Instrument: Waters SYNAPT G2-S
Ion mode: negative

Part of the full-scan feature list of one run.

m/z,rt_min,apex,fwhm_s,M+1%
680.6100,1.16,6.0e4,8,-
822.5317,1.16,5.4e4,14,-
806.5577,1.16,5.3e4,14,-
836.5107,1.16,5.3e4,10,-
308.0883,1.16,5.2e4,13,-
392.7833,1.16,5.0e4,23,-
508.7216,1.16,4.8e4,35,-
802.5503,1.16,4.7e4,14,-
749.7166,1.16,4.2e4,8,-
972.4365,1.16,4.2e4,8,-
624.6778,1.20,5.2e5,27,-
352.8340,1.20,4.9e5,40,-
217.9764,1.20,4.3e5,12,-
368.8079,1.20,3.0e5,47,-
398.9449,1.20,2.5e5,6,-
223.0074,1.20,2.5e5,17,-
267.0715,1.20,2.1e5,8,-
506.7278,1.20,2.0e5,36,-
766.6059,1.20,1.9e5,28,-
918.4998,1.20,1.5e5,19,-
902.5246,1.20,1.4e5,23,-
642.6503,1.20,1.3e5,34,-
207.9922,1.20,1.3e5,12,-
272.0422,1.20,1.2e5,10,-
768.6030,1.20,1.1e5,28,-
422.0528,1.20,9.2e4,14,-
1038.4405,1.20,8.9e4,21,-
370.8050,1.20,8.0e4,42,-
237.0142,1.20,7.8e4,15,-
936.4781,1.20,7.7e4,25,-
804.5585,1.20,7.2e4,24,-
628.6710,1.20,6.5e4,23,-
956.4495,1.20,6.3e4,16,-
228.9963,1.20,5.9e4,23,-
492.7470,1.20,5.7e4,35,-
1078.3871,1.20,5.5e4,14,-
788.5937,1.20,5.5e4,10,-
303.9615,1.20,4.8e4,8,-
914.5000,1.20,4.1e4,12,-
206.9954,1.23,4.6e5,10,-
165.0236,1.23,4.2e5,8,-
274.9884,1.23,3.8e5,15,-
490.7522,1.23,3.0e5,36,-
744.6211,1.23,2.9e5,29,-
760.5957,1.23,2.6e5,25,-
626.6753,1.23,2.6e5,34,-
344.0400,1.23,2.2e5,8,-
234.8805,1.23,2.1e5,40,-
746.6176,1.23,1.7e5,34,-
762.5938,1.23,1.6e5,31,-
880.5425,1.23,1.3e5,27,-
133.0501,1.23,1.2e5,10,-
776.5713,1.23,1.2e5,23,-
147.0656,1.23,1.1e5,14,-
263.0754,1.23,1.1e5,19,-
904.5209,1.23,1.0e5,23,-
167.0018,1.23,9.3e4,21,-
886.5498,1.23,9.3e4,23,-
750.6295,1.23,9.3e4,25,-
296.9676,1.23,9.3e4,10,-
270.0238,1.23,9.3e4,10,-
898.5143,1.23,8.3e4,23,-
778.5690,1.23,7.1e4,31,-
888.5442,1.23,6.6e4,25,-
814.5220,1.23,6.6e4,27,-
1076.3947,1.23,6.4e4,8,-
1022.4663,1.23,6.0e4,21,-
1024.4686,1.23,5.7e4,10,-
764.5904,1.23,5.5e4,29,-
752.6258,1.23,5.2e4,27,-
912.4974,1.23,5.2e4,23,-
1062.4118,1.23,5.2e4,19,-
390.9162,1.23,5.1e4,12,-
353.0561,1.23,5.0e4,19,-
1174.3582,1.23,5.0e4,19,-
489.7526,1.23,4.9e4,33,-
884.5405,1.23,4.5e4,12,-
770.6005,1.23,3.5e4,8,-
273.9881,1.26,4.5e5,8,-
176.9859,1.26,3.5e5,12,-
204.0331,1.26,3.3e5,10,-
160.0072,1.26,2.2e5,6,-
582.8002,1.26,2.0e5,8,-
718.7162,1.26,1.3e5,6,-
566.8234,1.26,1.2e5,14,-
310.0724,1.26,1.1e5,10,-
206.9562,1.26,1.1e5,30,-
896.5183,1.26,1.1e5,25,-
864.5677,1.26,1.1e5,25,-
113.0233,1.26,7.5e4,32,-
341.0501,1.26,6.1e4,10,-
579.0708,1.26,6.1e4,8,-
355.0775,1.26,5.7e4,29,-
391.0304,1.26,4.7e4,21,-
164.9860,1.26,4.5e4,19,-
608.7020,1.30,4.3e5,27,11
200.0016,1.30,3.3e5,6,-
415.9166,1.30,2.3e5,6,-
586.7171,1.30,2.2e5,29,16
298.0687,1.30,2.1e5,8,-
